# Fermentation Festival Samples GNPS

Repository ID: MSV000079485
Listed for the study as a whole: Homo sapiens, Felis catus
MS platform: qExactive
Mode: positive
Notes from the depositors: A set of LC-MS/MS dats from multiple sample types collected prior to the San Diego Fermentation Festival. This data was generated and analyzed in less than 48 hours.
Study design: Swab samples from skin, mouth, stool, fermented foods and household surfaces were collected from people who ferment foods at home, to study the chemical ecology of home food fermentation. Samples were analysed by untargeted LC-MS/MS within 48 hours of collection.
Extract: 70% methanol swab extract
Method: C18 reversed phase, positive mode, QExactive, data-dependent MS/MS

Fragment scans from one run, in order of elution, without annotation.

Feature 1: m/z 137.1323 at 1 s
strong (>30%): 137.1323
medium (5-30%): 109.0650 109.1015
weak (<5%): 119.0491

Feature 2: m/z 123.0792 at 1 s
strong (>30%): 105.0338 123.0801
medium (5-30%): 108.0571

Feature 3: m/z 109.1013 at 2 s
strong (>30%): 109.1014
medium (5-30%): 107.0495
weak (<5%): 107.0859

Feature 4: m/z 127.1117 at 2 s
strong (>30%): 109.1014
medium (5-30%): 109.0650 127.1116
weak (<5%): 109.0286

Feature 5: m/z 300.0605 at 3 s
strong (>30%): 300.0618
medium (5-30%): 286.0284
weak (<5%): 113.8153

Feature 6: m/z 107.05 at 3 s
strong (>30%): 105.0701 107.0493
medium (5-30%): 105.0450

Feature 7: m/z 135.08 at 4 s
strong (>30%): 107.0858
medium (5-30%): 105.0702 107.0494 119.0856 135.0803
weak (<5%): 109.0650 117.0698

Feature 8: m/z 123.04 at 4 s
strong (>30%): 105.0339 108.0573
medium (5-30%): 105.0448 105.0702

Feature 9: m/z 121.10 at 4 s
strong (>30%): 105.0701 121.1012
medium (5-30%): 103.0544 119.0856
weak (<5%): 105.0450

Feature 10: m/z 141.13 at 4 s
strong (>30%): 123.1169
medium (5-30%): 123.0804 141.1271
weak (<5%): 129.8607

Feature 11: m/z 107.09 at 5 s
strong (>30%): 105.0702
medium (5-30%): 105.0450

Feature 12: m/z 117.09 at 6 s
strong (>30%): 115.0544 117.0910

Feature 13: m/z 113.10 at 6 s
strong (>30%): 113.0598 113.0962
medium (5-30%): 113.0235

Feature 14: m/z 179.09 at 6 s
strong (>30%): 137.0820
medium (5-30%): 161.0959 179.0919
weak (<5%): 105.0340 109.1017 119.0859 120.0562 133.1009 161.0819

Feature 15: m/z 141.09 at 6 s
strong (>30%): 123.0805 123.1168 141.0907

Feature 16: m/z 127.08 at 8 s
strong (>30%): 109.1013
medium (5-30%): 109.0286 109.0650

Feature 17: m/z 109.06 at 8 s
strong (>30%): 107.0488 107.0854
medium (5-30%): 102.0561

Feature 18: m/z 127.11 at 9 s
strong (>30%): 109.0650 109.1014
medium (5-30%): 109.0284 127.1119

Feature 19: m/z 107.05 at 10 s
strong (>30%): 105.0701 107.0494
medium (5-30%): 105.0452
weak (<5%): 102.9509

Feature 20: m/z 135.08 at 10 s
strong (>30%): 107.0857
medium (5-30%): 105.0701 107.0494 119.0856 135.0803
weak (<5%): 109.0647 117.0698

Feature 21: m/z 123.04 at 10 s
strong (>30%): 105.0338 108.0571
medium (5-30%): 105.9767

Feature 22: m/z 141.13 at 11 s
strong (>30%): 123.1168 141.1270
medium (5-30%): 113.0600 123.0805 131.9569

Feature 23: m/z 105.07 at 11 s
strong (>30%): 105.0701
medium (5-30%): 103.0545

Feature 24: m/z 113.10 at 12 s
strong (>30%): 113.0598 113.0962
medium (5-30%): 113.0233

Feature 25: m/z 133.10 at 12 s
strong (>30%): 105.0701 133.1010
medium (5-30%): 131.0853
weak (<5%): 103.0546 115.0543

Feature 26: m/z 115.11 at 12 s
strong (>30%): 115.0755 115.0947
medium (5-30%): 115.0390

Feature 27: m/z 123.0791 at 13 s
strong (>30%): 105.0335 123.0799
medium (5-30%): 108.0570

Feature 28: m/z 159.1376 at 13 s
strong (>30%): 103.0755 159.1378
medium (5-30%): 100.0138 131.0847 144.0565

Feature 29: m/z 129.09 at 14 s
strong (>30%): 111.0806 129.0911
medium (5-30%): 101.0601 111.0442 111.1169

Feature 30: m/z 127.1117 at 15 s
strong (>30%): 109.1014
medium (5-30%): 109.0649 127.1117
weak (<5%): 109.0285
